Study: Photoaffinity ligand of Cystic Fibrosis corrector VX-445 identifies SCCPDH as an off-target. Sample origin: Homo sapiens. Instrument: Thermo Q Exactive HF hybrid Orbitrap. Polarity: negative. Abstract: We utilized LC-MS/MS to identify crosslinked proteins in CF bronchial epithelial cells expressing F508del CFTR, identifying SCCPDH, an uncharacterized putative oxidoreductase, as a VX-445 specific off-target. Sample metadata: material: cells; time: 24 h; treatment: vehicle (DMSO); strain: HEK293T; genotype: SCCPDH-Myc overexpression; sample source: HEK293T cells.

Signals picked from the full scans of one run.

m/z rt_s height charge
112.985 1448 3.0e5 -
112.985 1461 3.1e5 -
112.985 1490 3.1e5 -
112.985 1491 3.0e5 -
112.985 1501 3.1e5 -
112.985 1516 3.1e5 -
112.985 1527 3.1e5 -
112.985 1555 3.2e5 -
112.985 1565 3.1e5 -
112.985 1578 3.1e5 -
112.985 1580 3.2e5 -
112.985 1594 3.1e5 -
112.985 1609 3.2e5 -
106.040 1644 2.8e5 -
112.985 1645 3.1e5 -
112.985 1667 3.3e5 -
112.985 1671 3.2e5 -
112.985 1719 3.3e5 -
106.040 1756 2.6e5 -
112.985 1765 3.5e5 -
106.041 1769 2.7e5 -
112.985 1779 3.4e5 -
112.985 1780 3.4e5 -
106.040 1783 3.0e5 1
